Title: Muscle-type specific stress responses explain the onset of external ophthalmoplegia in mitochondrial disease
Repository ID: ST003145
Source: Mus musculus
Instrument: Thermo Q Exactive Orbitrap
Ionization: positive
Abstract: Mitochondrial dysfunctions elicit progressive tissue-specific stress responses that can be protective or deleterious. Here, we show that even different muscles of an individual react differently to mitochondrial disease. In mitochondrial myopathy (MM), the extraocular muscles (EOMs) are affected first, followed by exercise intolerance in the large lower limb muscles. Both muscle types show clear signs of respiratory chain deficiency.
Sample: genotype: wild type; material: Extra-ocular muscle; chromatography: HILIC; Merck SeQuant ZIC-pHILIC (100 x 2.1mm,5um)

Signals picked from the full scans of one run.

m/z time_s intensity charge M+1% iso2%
74.096 3 1.6e7 - - -
74.096 4 1.6e7 - - -
74.096 22 6.6e6 - - -
83.060 22 3.1e6 - - -
74.096 33 5.0e6 - - -
74.096 40 5.4e6 - - -
118.086 41 4.9e6 - - -
83.060 45 2.8e6 - - -
118.086 61 7.1e6 - - -
83.060 61 3.4e6 - - -
74.096 77 5.7e6 - - -
83.060 77 3.3e6 - - -
118.086 84 9.3e6 - - -
118.086 91 9.2e6 - - -
74.097 104 4.7e6 - - -
83.060 104 2.7e6 - - -
118.086 107 1.0e7 - - -
74.096 108 5.1e6 - - -
118.086 111 9.2e6 - - -
79.495 120 2.8e6 - - -
714.468 122 1.8e8 1 46 12
79.384 122 8.2e6 - - -
680.480 122 6.8e6 1 45 11
536.165 122 5.5e6 1 46 35
79.496 122 3.8e6 - - -
79.383 123 3.3e6 - - -
299.258 125 3.2e7 1 20 2
316.285 125 1.4e7 1 19 -
419.315 125 4.3e6 1 29 4
502.316 127 6.7e6 1 36 10
271.227 127 5.7e6 1 18 -
330.300 128 4.7e6 1 22 -
416.228 128 3.0e6 1 21 -
288.253 128 2.9e6 - - -
330.264 129 4.6e6 1 22 -
295.227 130 6.7e6 1 20 -
313.237 130 4.6e6 1 21 -
338.342 131 4.7e7 1 23 -
313.274 131 7.0e6 1 20 8
311.258 131 6.2e6 - - -
297.242 131 5.8e6 1 21 -
281.247 131 5.1e6 1 22 -
675.676 131 4.2e6 1 48 14
325.237 131 2.8e6 1 20 -
344.279 131 2.7e6 1 24 -
373.295 131 2.7e6 1 21 -
454.291 132 9.0e6 1 28 6
348.311 132 7.3e6 1 22 7
390.313 132 6.7e6 1 23 36
336.326 132 6.5e6 1 25 -
352.321 132 6.1e6 1 23 -
390.322 132 4.9e6 1 19 -
323.222 132 3.9e6 1 26 -
307.227 132 3.4e6 1 21 -
309.242 132 3.1e6 1 23 -
355.284 132 2.7e6 - - -
279.232 133 3.6e6 1 21 -
355.368 133 2.7e6 1 25 -
331.284 135 6.0e6 1 19 -
329.269 136 2.8e6 1 18 -
290.196 137 6.5e6 1 12 -
280.263 139 3.5e6 1 19 -
296.258 139 3.1e6 - - -
270.083 140 7.0e6 - - -
317.215 140 5.5e6 1 13 -
334.251 140 4.3e6 1 20 33
258.243 140 3.6e6 - - -
227.164 140 3.6e6 1 16 -
296.207 140 3.4e6 - - -
241.143 140 3.1e6 1 13 -
322.238 140 2.9e6 - - -
276.181 140 2.8e6 - - -
243.183 142 9.7e6 2 29 -
316.212 144 3.3e7 - - -
309.227 144 4.0e6 1 12 -
213.148 144 3.8e6 - - -
250.180 144 3.2e6 - - -
218.139 145 3.9e6 - - -
199.133 145 3.4e6 1 17 -
235.154 145 3.0e6 1 15 22
230.211 145 2.9e6 1 17 -
326.254 145 2.9e6 - - -
228.196 146 9.1e6 1 14 -
268.191 146 6.7e6 1 18 -
221.138 146 2.7e6 - - -
185.117 147 3.1e6 - - -
204.123 147 3.0e6 - - -
174.149 149 1.5e7 - - -
202.180 149 5.9e6 1 13 -
202.144 150 4.3e6 - - -
251.185 151 2.2e7 1 12 -
83.060 151 5.0e6 - - -
188.164 151 3.0e6 - - -
244.191 152 1.0e7 1 14 -
226.180 152 5.8e6 1 14 -
171.102 152 3.8e6 - - -
476.306 154 4.3e6 1 24 -
290.269 156 2.6e7 1 17 2
432.280 156 6.8e6 1 22 -
484.230 156 3.4e6 - - -
167.107 157 3.2e6 - - -
193.143 160 2.1e7 1 10 -
388.254 160 1.0e7 1 18 -
172.133 160 7.6e6 - - -
210.170 160 5.4e6 1 9 41
174.149 161 1.6e8 1 10 -
344.228 161 1.4e7 1 14 -
420.259 161 8.5e6 1 22 -
220.110 161 6.3e6 1 9 -
166.123 161 3.4e6 1 13 -
230.175 161 3.1e6 1 13 -
155.107 161 2.9e6 - - -
135.102 164 5.3e6 1 7 -
165.112 164 4.1e6 1 10 -
262.238 165 3.1e7 1 14 -
156.138 165 1.9e7 1 11 -
208.072 165 2.7e6 - - -
298.114 166 5.3e7 1 11 9
300.202 166 2.0e7 1 13 -
315.141 166 1.3e7 1 11 10
274.274 166 1.1e7 1 16 -
302.196 167 7.6e7 1 15 2
283.175 167 7.3e6 1 14 -
74.096 167 4.4e6 - - -
111.117 167 4.2e6 - - -
158.118 167 3.4e6 1 10 -
260.222 167 2.9e6 1 20 -
118.086 168 9.1e6 - - -
201.112 168 5.0e6 1 10 -
216.196 169 1.2e7 1 15 -
163.133 169 3.7e6 - - -
209.138 169 3.2e6 - - -
139.087 171 4.9e6 - - -
239.149 172 5.7e7 1 10 1
256.176 172 4.5e7 1 11 1
234.206 173 1.3e8 1 12 1
142.123 173 2.7e7 1 9 -
246.243 173 1.6e7 1 19 -
256.131 173 9.5e6 1 7 4
192.160 174 8.0e8 1 10 -
183.102 174 1.7e7 1 12 -
165.091 174 5.6e6 1 14 -
88.076 174 3.6e6 - - -
195.123 175 1.7e8 1 9 1
212.149 175 2.5e7 1 8 2
232.191 175 6.4e6 1 17 -
358.207 175 3.1e6 - - -
402.212 175 2.9e6 1 21 -
314.181 175 2.9e6 - - -
114.091 176 1.2e7 1 7 -
188.128 176 1.0e7 1 12 -
170.118 176 9.7e6 1 9 -
187.097 176 6.5e6 1 14 -
233.150 176 6.3e6 1 13 -
204.123 176 5.9e6 1 10 -
169.086 176 5.8e6 1 10 -
310.178 176 5.1e6 1 16 -
176.128 176 3.7e6 - - -
270.155 176 3.5e6 - - -
133.086 176 3.5e6 - - -
155.070 176 2.7e6 - - -
74.060 176 2.6e6 - - -
173.081 176 2.6e6 - - -
266.152 178 3.7e7 1 11 -
151.097 178 2.0e7 1 8 -
168.123 178 8.2e6 1 7 -
190.108 178 6.2e6 1 12 -
186.113 178 3.8e6 1 9 -
176.038 178 3.7e6 1 8 -
89.060 178 3.1e6 - - -
74.096 179 5.6e6 - - -
128.107 179 5.6e6 1 8 -
209.102 179 3.7e6 1 9 -
100.076 180 2.7e6 - - -
181.026 183 2.2e7 1 6 -
198.053 183 1.6e7 1 6 1
184.170 183 9.0e6 1 13 -
171.113 183 3.7e6 1 10 -
118.086 185 2.1e7 1 6 -
104.071 185 4.2e6 1 5 -
212.095 192 8.7e6 1 8 -
123.055 194 7.9e6 - - -
83.060 195 3.7e6 - - -
220.118 197 2.9e6 1 10 -
118.086 203 1.5e7 - - -
142.123 203 3.5e6 - - -
74.096 204 6.6e6 - - -
218.211 207 8.6e7 1 13 1
222.053 207 7.7e6 - - -
83.060 216 4.0e6 - - -
123.055 225 1.3e8 - - -
69.045 228 2.2e7 - - -
69.045 236 3.1e7 - - -
272.185 236 7.8e6 1 16 2
69.045 238 3.9e7 - - -
246.206 241 4.3e7 1 14 1
123.055 243 2.1e8 1 7 -
266.151 243 4.2e7 1 14 -
170.118 243 8.9e6 1 10 -
102.091 243 7.0e6 - - -
